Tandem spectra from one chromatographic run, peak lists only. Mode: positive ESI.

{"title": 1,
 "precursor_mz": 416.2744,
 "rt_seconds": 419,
 "mz": [80.0541, 85.0995, 89.0578, 98.0689, 131.0650, 151.0875, 155.1002, 176.8067, 177.1096, 180.0107, 252.0882, 260.1546, 272.1218, 276.1324, 295.1315, 347.8690, 354.2600, 375.9973, 376.3043, 398.9496, 413.3089, 413.7695, 414.2664, 414.7659, 416.2744],
 "rel": [7.6, 5.5, 11.2, 8.1, 10.7, 5.2, 6.4, 4.8, 4.3, 4.8, 5.7, 6.4, 4.8, 7.4, 4.5, 6.2, 4.5, 7.1, 4.5, 6.9, 7.1, 30.2, 22.3, 5.2, 100.0]}

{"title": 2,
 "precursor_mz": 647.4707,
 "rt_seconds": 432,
 "mz": [103.0755, 125.0998, 129.0131, 155.1746, 157.0982, 177.1163, 184.0756, 244.1196, 248.9014, 289.2755, 299.3102, 345.9507, 351.1191, 391.2717, 421.3481, 428.2861, 435.3010, 493.3291, 546.1127, 584.3874, 589.3273, 592.8405, 626.2836, 644.0085, 644.4301, 645.0063, 645.3770, 647.4694],
 "rel": [1.4, 1.3, 1.7, 1.9, 1.4, 3.7, 1.3, 3.3, 1.4, 1.6, 1.5, 1.7, 1.5, 1.4, 1.7, 1.5, 1.9, 1.4, 1.3, 1.6, 1.5, 1.4, 1.4, 7.8, 2.6, 4.0, 2.7, 100.0]}

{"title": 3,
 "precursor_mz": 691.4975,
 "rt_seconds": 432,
 "mz": [101.0716, 105.0620, 152.0748, 175.1414, 205.0461, 221.1882, 240.8499, 252.1401, 263.0839, 371.2269, 391.2380, 427.2295, 437.1409, 502.8428, 505.3315, 507.2865, 525.1912, 558.8655, 571.3612, 607.8184, 622.2932, 683.4539, 684.4996, 688.4052, 688.4409, 689.4005, 689.5007, 691.4978],
 "rel": [1.4, 1.5, 1.6, 2.4, 1.2, 1.2, 1.5, 1.5, 4.4, 1.2, 1.2, 1.3, 2.0, 1.2, 1.1, 1.8, 1.2, 1.9, 2.3, 1.5, 1.4, 1.3, 1.2, 1.4, 2.1, 1.9, 2.3, 100.0]}

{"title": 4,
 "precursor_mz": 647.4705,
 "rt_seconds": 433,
 "mz": [152.1473, 188.0766, 197.0152, 197.0795, 199.1440, 237.1183, 243.1320, 253.2056, 268.9090, 284.9799, 295.0888, 347.2231, 491.2494, 507.2884, 518.8293, 578.9959, 583.4466, 591.3734, 607.3618, 614.9240, 630.7009, 643.4262, 644.0082, 644.2863, 644.5294, 645.0017, 645.4524, 647.4698],
 "rel": [2.6, 1.6, 2.0, 1.8, 2.6, 2.5, 1.6, 1.6, 1.6, 1.6, 1.6, 1.6, 1.8, 2.5, 1.7, 1.9, 1.6, 2.1, 1.8, 1.7, 1.7, 2.1, 9.9, 1.6, 1.9, 3.4, 3.5, 100.0]}

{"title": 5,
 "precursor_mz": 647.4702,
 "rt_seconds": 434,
 "mz": [109.0992, 154.0978, 178.9384, 241.9207, 285.2675, 294.7294, 302.8750, 343.9148, 348.2121, 353.1962, 400.1281, 409.1763, 476.9780, 484.3951, 533.0330, 596.3104, 613.1844, 619.4085, 629.3806, 638.0009, 639.8010, 644.0096, 644.3176, 644.4195, 644.9897, 645.0264, 645.4533, 647.4708],
 "rel": [2.0, 1.5, 1.7, 1.3, 1.8, 2.1, 1.3, 1.2, 2.0, 2.0, 2.1, 1.6, 1.2, 2.9, 1.8, 1.6, 1.5, 1.7, 1.2, 1.4, 1.6, 3.4, 1.6, 2.1, 1.3, 1.8, 3.1, 100.0]}

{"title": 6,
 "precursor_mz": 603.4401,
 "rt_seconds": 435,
 "mz": [135.0969, 136.0715, 139.0363, 145.1171, 183.2077, 243.1436, 267.2319, 285.2878, 303.6921, 310.1845, 315.2921, 359.1718, 361.2382, 386.0369, 408.3221, 411.3594, 428.2003, 432.3519, 446.2898, 467.8726, 503.2989, 533.3506, 547.8483, 567.1321, 578.8370, 599.9460, 600.4944, 603.4437],
 "rel": [2.1, 2.5, 1.8, 1.8, 3.1, 2.4, 1.7, 1.2, 1.3, 2.6, 1.6, 1.2, 1.6, 1.7, 1.4, 1.5, 1.4, 1.4, 1.4, 1.7, 1.2, 1.5, 2.0, 1.7, 1.4, 2.3, 1.4, 100.0]}

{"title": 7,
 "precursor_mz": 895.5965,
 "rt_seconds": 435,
 "mz": [120.0794, 298.1264, 360.9425, 369.2836, 431.1244, 434.0627, 468.1333, 469.1591, 475.3144, 488.1931, 540.3567, 560.0116, 564.8506, 573.3312, 623.4257, 640.2089, 679.9532, 689.3521, 745.5124, 752.9924, 760.7522, 779.7311, 798.0833, 867.1938, 892.3525, 892.5357, 893.6269, 895.6008],
 "rel": [6.3, 7.4, 4.7, 5.5, 6.0, 8.0, 5.5, 5.2, 8.0, 9.3, 6.3, 5.2, 5.5, 6.3, 4.9, 7.7, 5.5, 6.3, 6.3, 4.7, 4.4, 6.0, 6.3, 5.5, 5.5, 5.2, 5.5, 100.0]}

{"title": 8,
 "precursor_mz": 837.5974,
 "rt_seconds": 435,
 "mz": [89.0601, 163.1073, 163.1510, 231.1538, 271.0836, 283.0310, 342.2498, 362.2803, 369.2970, 405.0711, 425.9297, 442.2243, 509.7603, 515.2848, 537.3195, 573.4208, 652.5275, 653.3989, 707.5312, 709.4263, 716.5665, 768.5270, 782.5539, 791.5631, 795.4908, 835.5750, 836.0228, 837.5953],
 "rel": [4.2, 2.8, 3.5, 4.7, 3.1, 2.8, 3.0, 3.0, 4.8, 4.8, 3.0, 2.8, 5.5, 4.4, 3.3, 2.8, 3.4, 2.5, 3.3, 3.8, 3.4, 2.8, 2.7, 3.5, 2.8, 7.4, 3.0, 100.0]}

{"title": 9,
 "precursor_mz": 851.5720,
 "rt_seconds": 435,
 "mz": [124.9990, 214.9301, 217.0835, 233.2241, 326.1741, 383.2061, 457.0501, 478.8120, 521.1815, 523.3279, 587.3366, 595.3229, 595.4057, 605.3439, 649.4228, 651.4619, 653.4048, 779.5305, 820.5623, 830.5133, 830.5861, 835.3698, 836.5505, 847.4537, 847.5910, 848.8486, 849.5280, 851.5627],
 "rel": [4.2, 5.9, 3.6, 4.0, 8.3, 3.0, 3.4, 7.0, 3.6, 4.2, 4.0, 5.5, 3.2, 3.4, 3.8, 3.4, 4.2, 4.9, 3.8, 4.4, 3.2, 3.8, 3.6, 3.2, 4.4, 4.0, 4.6, 100.0]}

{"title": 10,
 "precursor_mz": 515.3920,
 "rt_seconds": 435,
 "mz": [80.0551, 99.1154, 118.9161, 133.0887, 172.1063, 197.0514, 211.1270, 226.0768, 239.0944, 277.1771, 364.1721, 372.1912, 377.9375, 470.3270, 490.2040, 513.3619, 515.3957],
 "rel": [5.5, 3.3, 3.2, 3.7, 3.7, 3.5, 2.9, 2.5, 3.7, 2.9, 2.5, 2.9, 2.5, 2.9, 3.1, 4.3, 100.0]}

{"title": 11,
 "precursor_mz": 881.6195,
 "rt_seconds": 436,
 "mz": [203.0385, 247.1584, 305.1445, 336.9587, 340.0150, 355.0159, 457.0551, 499.3106, 518.3370, 547.3455, 551.3652, 585.3993, 622.4741, 625.4308, 639.0367, 735.3066, 763.0388, 778.3471, 781.4376, 819.4257, 847.4705, 851.8859, 878.6146, 879.5908, 881.6209],
 "rel": [3.5, 4.6, 5.5, 4.1, 2.8, 3.8, 4.0, 4.0, 2.6, 4.3, 2.5, 3.2, 2.5, 2.6, 2.9, 3.1, 3.1, 3.8, 2.5, 4.4, 2.5, 2.6, 2.6, 6.4, 100.0]}

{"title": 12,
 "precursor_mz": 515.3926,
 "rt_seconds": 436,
 "mz": [113.1294, 131.0861, 136.0097, 140.0817, 153.0959, 183.2119, 197.0743, 221.1438, 222.9950, 249.0463, 249.2166, 265.0529, 283.1827, 313.2486, 328.1912, 329.3003, 432.9036, 457.3354, 471.3815, 481.2807, 481.4212, 491.1381, 491.2835, 495.3477, 500.8779, 511.8796, 513.3259, 515.3942],
 "rel": [2.1, 2.3, 1.5, 2.8, 2.8, 1.7, 2.2, 1.5, 2.5, 1.4, 1.4, 1.4, 1.8, 1.6, 3.0, 2.0, 2.9, 2.4, 1.6, 2.0, 2.5, 2.3, 2.2, 2.1, 2.3, 3.0, 1.8, 100.0]}

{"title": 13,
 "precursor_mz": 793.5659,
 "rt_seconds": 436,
 "mz": [187.1489, 277.0963, 280.2350, 295.1123, 301.2744, 387.1904, 449.3348, 450.2633, 479.3015, 481.2578, 515.3870, 603.5389, 604.4153, 604.5516, 605.4070, 605.5652, 618.4033, 643.4895, 650.5175, 682.3564, 735.5084, 751.5114, 790.4848, 790.6339, 791.5367, 791.6529, 791.8333, 793.5659],
 "rel": [2.8, 3.1, 3.6, 3.6, 3.1, 2.7, 3.0, 2.7, 2.7, 2.7, 2.7, 4.5, 3.6, 4.3, 2.8, 3.3, 3.3, 3.1, 4.3, 3.1, 3.1, 2.8, 3.6, 3.5, 7.6, 5.3, 4.6, 100.0]}

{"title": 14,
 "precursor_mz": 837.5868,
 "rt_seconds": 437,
 "mz": [145.0982, 199.0213, 265.1412, 332.9859, 388.2949, 401.3472, 446.3101, 460.8831, 520.3353, 529.0557, 545.1787, 547.3590, 555.8501, 573.4551, 575.2927, 596.9960, 625.3469, 656.5703, 667.3989, 693.3349, 710.3829, 749.5293, 761.1082, 789.0331, 819.5071, 835.3052, 835.5248, 837.5950],
 "rel": [3.5, 2.7, 2.3, 2.3, 2.8, 2.4, 2.2, 3.0, 2.4, 2.1, 2.1, 3.0, 2.3, 2.3, 2.7, 3.5, 2.7, 3.0, 2.3, 2.4, 2.1, 2.2, 4.8, 3.0, 4.4, 2.7, 6.7, 100.0]}

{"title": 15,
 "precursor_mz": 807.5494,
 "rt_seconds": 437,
 "mz": [158.9860, 167.0963, 189.0917, 189.1645, 207.9919, 246.0448, 274.1790, 305.2458, 329.9565, 379.6968, 381.1479, 427.1364, 469.3448, 474.3184, 513.1431, 550.9960, 662.9855, 689.4575, 704.9717, 747.9411, 749.5521, 749.7523, 787.5454, 796.0987, 804.5151, 804.9922, 805.4695, 807.5456],
 "rel": [2.1, 2.3, 3.2, 4.4, 4.4, 2.7, 2.9, 2.0, 2.0, 2.3, 2.1, 3.2, 3.2, 2.2, 2.3, 2.2, 2.0, 2.8, 2.4, 2.4, 2.5, 3.1, 2.1, 2.1, 5.3, 2.9, 3.7, 100.0]}

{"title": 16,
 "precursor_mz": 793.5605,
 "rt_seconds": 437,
 "mz": [120.9850, 240.1706, 255.2361, 259.1169, 266.9526, 310.1639, 324.7118, 332.2626, 334.2307, 357.1510, 369.2961, 405.9492, 429.3837, 446.8763, 459.7979, 479.3553, 495.3142, 523.3602, 560.2949, 607.0092, 623.3987, 735.5481, 781.0054, 790.5021, 791.0079, 791.5054, 791.5495, 793.5646],
 "rel": [4.0, 2.9, 5.3, 3.2, 2.9, 3.2, 2.9, 4.0, 2.7, 3.2, 3.1, 4.8, 3.1, 3.7, 4.3, 5.3, 3.9, 4.7, 3.2, 3.2, 4.3, 4.2, 3.2, 3.2, 2.7, 3.1, 11.6, 100.0]}

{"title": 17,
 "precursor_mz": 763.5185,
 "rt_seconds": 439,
 "mz": [181.0997, 213.0914, 249.1454, 265.1680, 283.2632, 300.0656, 315.1553, 350.1076, 365.1987, 381.0064, 441.2472, 448.1881, 478.9250, 505.3568, 508.2572, 534.7607, 607.3448, 681.1403, 699.4141, 738.4803, 744.5292, 747.5243, 760.4319, 760.4875, 761.3342, 761.4695, 761.5441, 763.5211],
 "rel": [1.5, 1.6, 2.0, 2.8, 1.5, 2.6, 1.7, 2.1, 2.1, 1.5, 2.6, 2.0, 1.5, 1.9, 1.8, 2.0, 1.9, 2.3, 1.5, 1.5, 1.7, 2.6, 1.5, 3.7, 2.3, 3.3, 6.2, 100.0]}

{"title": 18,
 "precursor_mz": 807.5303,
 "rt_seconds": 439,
 "mz": [88.0733, 165.1642, 171.1326, 185.1931, 260.0804, 330.8587, 359.2231, 367.1376, 421.2977, 422.2008, 434.6612, 457.9258, 543.3948, 557.0214, 615.3427, 620.4308, 622.0137, 659.3633, 690.4359, 693.8513, 721.4429, 767.4318, 798.3091, 798.5165, 803.5719, 804.5581, 805.5485],
 "rel": [33.4, 39.1, 49.3, 40.6, 29.0, 24.6, 37.7, 31.9, 26.1, 31.9, 34.8, 29.0, 29.0, 27.5, 27.5, 29.0, 34.8, 24.6, 29.0, 27.5, 29.0, 27.5, 39.1, 31.9, 27.5, 100.0, 69.6]}

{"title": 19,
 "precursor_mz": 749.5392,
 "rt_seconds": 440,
 "mz": [117.0870, 187.0461, 240.0176, 241.0254, 255.0627, 289.1412, 303.2005, 319.0856, 323.2181, 381.2256, 425.2664, 456.2856, 465.3720, 467.3541, 477.2725, 480.8913, 494.3640, 501.3768, 524.3389, 551.6649, 566.4825, 631.4489, 706.9719, 745.3998, 745.9716, 746.0204, 747.5330, 749.5355],
 "rel": [3.4, 3.4, 2.5, 3.0, 3.2, 2.4, 3.7, 2.5, 3.3, 2.4, 2.6, 2.9, 2.4, 2.5, 3.0, 3.3, 2.6, 2.9, 2.9, 2.9, 4.2, 2.8, 3.0, 2.6, 5.4, 2.5, 2.5, 100.0]}

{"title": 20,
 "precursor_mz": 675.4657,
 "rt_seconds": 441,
 "mz": [183.0981, 221.1539, 283.2699, 285.1461, 303.2043, 354.7368, 395.1490, 411.2928, 415.2753, 419.2278, 422.2597, 428.2485, 475.1760, 477.3179, 494.8195, 501.3499, 622.0233, 632.3611, 637.4301, 655.4604, 656.4232, 664.6044, 672.0527, 672.4446, 672.9569, 673.4615, 675.4684],
 "rel": [1.0, 1.3, 2.2, 1.1, 1.0, 1.2, 1.8, 1.6, 1.0, 1.3, 1.2, 1.6, 1.3, 1.0, 1.2, 1.0, 1.2, 2.2, 1.5, 1.1, 1.0, 1.2, 1.1, 1.8, 1.2, 4.7, 100.0]}

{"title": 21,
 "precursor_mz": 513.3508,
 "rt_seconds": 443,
 "mz": [91.0708, 114.1439, 125.1339, 159.0241, 171.1243, 191.1801, 205.0976, 217.1980, 237.1523, 247.1706, 279.1572, 309.0694, 375.3027, 393.3315, 421.6504, 453.3323, 454.3432, 468.3326, 474.8226, 484.3288, 505.1202, 510.3468, 510.8672, 511.2058, 511.3234, 511.3700, 513.3477],
 "rel": [20.0, 32.7, 14.6, 17.3, 27.3, 35.4, 15.5, 33.6, 15.5, 20.0, 15.5, 16.4, 20.0, 19.1, 16.4, 41.8, 32.7, 18.2, 22.7, 14.6, 22.7, 37.3, 20.9, 14.6, 25.5, 16.4, 100.0]}

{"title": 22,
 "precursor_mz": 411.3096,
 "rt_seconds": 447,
 "mz": [97.1002, 121.1008, 147.1010, 155.0133, 191.0696, 227.1263, 233.1884, 238.0173, 269.9486, 301.2899, 331.2166, 372.1873, 383.1026, 411.3098],
 "rel": [5.8, 4.2, 7.3, 5.1, 4.2, 6.0, 4.4, 5.1, 4.6, 3.5, 10.4, 4.2, 3.5, 100.0]}

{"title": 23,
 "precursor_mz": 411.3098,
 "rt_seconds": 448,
 "mz": [111.0810, 155.0262, 179.0551, 204.9950, 205.1982, 214.0699, 296.1583, 327.2360, 331.2245, 367.7593, 368.7430, 388.0023, 408.2166, 409.3346, 409.5002, 411.3100],
 "rel": [3.9, 4.3, 3.7, 4.8, 5.8, 3.3, 4.1, 3.5, 3.9, 4.5, 5.2, 3.9, 3.3, 3.9, 3.3, 100.0]}

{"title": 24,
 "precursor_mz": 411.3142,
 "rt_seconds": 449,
 "mz": [135.0813, 159.0512, 267.2299, 269.2264, 293.2897, 373.2596, 409.2534, 411.3095],
 "rel": [8.3, 10.8, 6.2, 11.1, 7.6, 6.2, 6.9, 100.0]}

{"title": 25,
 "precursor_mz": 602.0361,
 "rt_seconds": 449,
 "mz": [86.1053, 103.0756, 123.0785, 166.0884, 189.1667, 209.1156, 210.1193, 245.0281, 287.8334, 311.3040, 315.2902, 395.3272, 441.9597, 443.2702, 449.3520, 457.2807, 483.3291, 483.3775, 485.3510, 502.3441, 525.3047, 539.5744, 548.4005, 569.3457, 583.3469, 600.3558, 600.4086, 602.0405],
 "rel": [10.2, 7.5, 9.2, 17.7, 5.2, 5.9, 21.0, 5.9, 13.4, 13.8, 10.5, 7.9, 8.5, 7.5, 8.9, 9.2, 6.6, 7.2, 7.2, 6.2, 6.6, 5.6, 7.9, 8.5, 6.6, 10.2, 11.8, 100.0]}

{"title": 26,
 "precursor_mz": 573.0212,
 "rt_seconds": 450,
 "mz": [99.0824, 129.0871, 173.0804, 177.1167, 232.1254, 247.9440, 249.0708, 254.1413, 311.2968, 320.2242, 331.0204, 413.3687, 441.9343, 472.9737, 491.2973, 498.7262, 540.3788, 565.3196, 569.3898, 569.8710, 570.3801, 570.4109, 570.5187, 570.6803, 571.0386, 571.4108, 573.0170],
 "rel": [6.4, 7.0, 8.0, 25.2, 8.9, 8.0, 6.7, 9.3, 15.0, 6.4, 6.4, 7.0, 8.9, 12.8, 6.4, 7.7, 14.4, 7.0, 23.0, 35.5, 22.0, 21.7, 13.7, 8.3, 6.4, 20.1, 100.0]}

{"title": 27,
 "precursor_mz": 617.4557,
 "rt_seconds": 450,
 "mz": [204.9753, 227.9270, 243.9419, 245.9397, 246.9214, 247.9336, 248.9162, 267.9446, 269.9409, 274.9312, 287.9474, 289.9461, 290.9268, 309.9506, 331.9497, 351.9584, 352.9414, 393.9708, 413.9761, 415.9696, 455.9845, 457.9888, 475.9943, 477.9912, 540.0057, 558.0179, 614.4424, 617.4583],
 "rel": [11.6, 13.4, 21.9, 27.0, 19.2, 16.6, 12.3, 14.6, 16.1, 27.1, 30.0, 20.6, 13.9, 12.0, 24.3, 20.3, 11.0, 30.7, 27.9, 15.6, 18.2, 11.8, 24.8, 31.8, 100.0, 32.7, 11.1, 98.3]}

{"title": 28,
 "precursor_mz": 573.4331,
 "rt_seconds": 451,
 "mz": [80.9401, 89.0608, 98.1058, 144.0815, 228.2469, 232.1276, 266.1452, 269.1326, 273.1843, 277.0981, 280.1524, 311.2935, 335.1128, 343.2285, 343.7544, 346.1426, 375.2041, 381.3246, 397.2606, 499.3805, 532.3390, 569.4178, 570.3851, 570.5427, 571.2979, 571.3542, 571.4037, 573.4313],
 "rel": [2.3, 2.1, 2.2, 3.4, 2.3, 4.7, 2.2, 2.2, 2.2, 3.0, 3.3, 8.7, 2.8, 2.5, 2.5, 2.9, 3.3, 2.7, 2.3, 2.5, 2.2, 2.3, 7.2, 2.2, 2.2, 4.9, 8.3, 100.0]}

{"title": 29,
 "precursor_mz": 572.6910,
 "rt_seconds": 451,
 "mz": [90.0627, 105.0715, 133.0860, 166.0888, 222.1087, 272.1362, 311.2964, 316.2771, 351.1820, 406.3255, 416.7312, 421.2469, 443.3367, 468.3771, 477.9799, 522.8818, 533.3444, 540.3634, 569.4024, 569.4693, 569.8445, 569.8730, 570.4124, 570.6675, 572.6871],
 "rel": [11.5, 15.4, 16.0, 28.9, 13.5, 34.6, 46.8, 12.8, 11.5, 14.1, 17.9, 11.5, 16.0, 14.1, 16.7, 19.2, 12.2, 16.0, 100.0, 19.2, 23.7, 44.2, 45.5, 16.7, 96.8]}

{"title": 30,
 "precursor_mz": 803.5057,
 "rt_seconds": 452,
 "mz": [89.0594, 117.0713, 117.0892, 133.0932, 177.1095, 181.1224, 188.1030, 245.1205, 311.2995, 312.3080, 375.0575, 408.8844, 410.9919, 416.1751, 443.3195, 523.3394, 525.3208, 547.3404, 547.8544, 582.2791, 600.2257, 610.4540, 738.9581, 800.5381, 800.6129, 801.5174, 801.5916, 803.5099],
 "rel": [7.4, 8.8, 9.9, 11.8, 11.4, 8.8, 8.1, 8.8, 15.4, 12.1, 8.8, 10.3, 7.4, 7.0, 9.6, 7.0, 7.0, 9.9, 10.7, 7.7, 9.6, 10.7, 7.0, 8.8, 7.0, 18.4, 8.5, 100.0]}
